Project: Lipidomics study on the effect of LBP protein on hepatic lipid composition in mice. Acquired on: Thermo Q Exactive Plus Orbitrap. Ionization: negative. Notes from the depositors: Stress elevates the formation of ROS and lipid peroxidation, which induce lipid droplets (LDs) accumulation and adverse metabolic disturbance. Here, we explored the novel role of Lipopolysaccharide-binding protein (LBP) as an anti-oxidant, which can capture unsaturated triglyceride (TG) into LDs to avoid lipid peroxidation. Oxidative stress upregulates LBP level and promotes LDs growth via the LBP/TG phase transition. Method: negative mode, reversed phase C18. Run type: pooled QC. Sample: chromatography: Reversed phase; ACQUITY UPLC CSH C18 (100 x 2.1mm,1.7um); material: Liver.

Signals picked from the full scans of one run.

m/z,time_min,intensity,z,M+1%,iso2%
669.3774,5.16,1.5e5,1,43,-
555.3841,5.16,1.3e5,-,-,-
715.3670,5.18,4.7e5,1,43,14
601.3900,5.18,3.3e5,1,45,-
667.4398,5.18,1.7e5,1,47,-
618.3797,5.23,1.6e5,-,-,-
395.1894,5.25,9.3e5,1,28,3
741.3829,5.25,4.3e5,1,49,16
923.5065,5.25,3.6e5,-,-,-
627.4056,5.25,3.3e5,1,36,-
617.3771,5.25,2.1e5,-,-,-
440.1871,5.25,2.1e5,1,33,-
581.3995,5.25,1.3e5,1,36,-
644.3949,5.25,9.6e4,1,41,-
619.3756,5.25,8.0e4,1,37,-
695.3928,5.27,1.3e5,1,39,-
433.2051,5.30,2.2e5,1,35,-
490.3572,5.30,1.6e5,-,-,-
1124.3762,5.30,1.0e5,-,-,-
495.3506,5.30,9.3e4,1,29,-
815.4877,5.34,7.9e5,1,51,15
396.3481,5.34,1.7e5,1,33,-
1122.3783,5.34,8.2e4,1,33,-
803.5323,5.44,1.1e5,1,46,-
755.3984,5.44,7.8e4,1,56,-
741.4717,5.44,7.7e4,1,49,-
867.5579,5.46,1.4e5,-,-,-
827.4885,5.48,1.2e5,1,48,-
882.5511,5.51,3.0e5,1,54,-
588.4311,5.51,2.4e5,1,38,-
546.4198,5.51,1.5e5,1,29,-
479.2242,5.53,4.3e5,1,32,42
588.1707,5.53,3.2e5,1,44,16
459.2209,5.53,2.4e5,1,42,-
729.1783,5.53,2.1e5,1,68,56
578.1422,5.53,1.3e5,1,35,48
489.2530,5.55,1.2e6,1,37,13
750.5351,5.55,1.0e6,1,55,16
933.4911,5.55,8.1e5,1,55,16
624.4254,5.55,4.1e5,1,37,8
427.3216,5.55,1.6e5,1,22,-
650.4408,5.55,1.2e5,-,-,-
359.1534,5.55,1.1e5,-,-,-
427.2156,5.55,9.1e4,-,-,-
834.5511,5.58,6.6e5,1,48,-
459.3269,5.58,6.2e5,1,28,4
1001.4785,5.58,2.6e5,1,71,21
216.3758,5.58,2.3e5,2,17,-
216.6265,5.58,1.3e5,-,-,-
1069.4660,5.58,1.2e5,1,65,-
995.4609,5.58,1.2e5,1,40,-
216.3824,5.58,9.6e4,-,-,-
1063.4500,5.58,8.9e4,1,50,-
505.3324,5.60,6.6e5,1,36,8
818.5565,5.60,4.7e5,1,51,19
987.6210,5.60,1.3e5,1,69,-
717.3822,5.60,1.3e5,1,54,-
327.2904,5.62,1.3e5,-,-,-
925.5188,5.62,1.2e5,-,-,-
590.4468,5.64,7.8e5,1,31,8
743.3987,5.64,1.2e5,1,45,-
896.3049,5.64,9.1e4,1,59,-
629.4215,5.67,8.5e4,1,42,-
884.5644,5.67,7.8e4,-,-,-
860.5652,5.69,1.7e5,1,50,-
816.5398,5.69,1.7e5,1,43,-
836.5567,5.69,9.9e4,-,-,-
536.3893,5.72,1.1e5,-,-,-
842.5549,5.74,2.5e5,-,-,-
593.4065,5.74,1.6e5,1,36,-
356.1602,5.74,9.7e4,-,-,-
844.5666,5.74,9.0e4,1,38,-
583.3779,5.74,8.2e4,1,42,-
379.1582,5.76,5.9e5,1,24,-
858.5510,5.76,2.8e5,1,50,-
403.1579,5.76,2.0e5,-,-,-
427.1581,5.76,1.4e5,-,-,-
776.4885,5.76,1.1e5,-,-,-
664.4372,5.79,8.7e4,-,-,-
682.4189,5.79,7.9e4,-,-,-
818.5559,5.81,4.7e5,1,49,-
641.4204,5.81,1.5e5,1,46,-
655.3993,5.81,1.4e5,-,-,-
733.4838,5.81,9.8e4,1,52,-
593.3774,5.81,8.0e4,-,-,-
215.0322,5.81,7.6e4,-,-,-
791.4876,5.83,1.4e6,1,52,17
399.1844,5.83,4.7e5,1,28,-
977.4796,5.83,1.7e5,1,50,-
673.3929,5.83,1.3e5,-,-,-
301.2174,5.83,1.3e5,-,-,-
603.4056,5.83,8.3e4,-,-,-
899.5314,5.83,8.0e4,-,-,-
210.6329,5.83,7.8e4,-,-,-
402.1634,5.85,1.3e6,1,24,30
650.4591,5.85,1.1e6,1,44,15
794.4984,5.85,9.4e5,1,39,-
381.1950,5.85,7.1e5,1,23,-
634.4334,5.85,7.0e5,1,28,-
474.3622,5.85,5.6e5,-,-,-
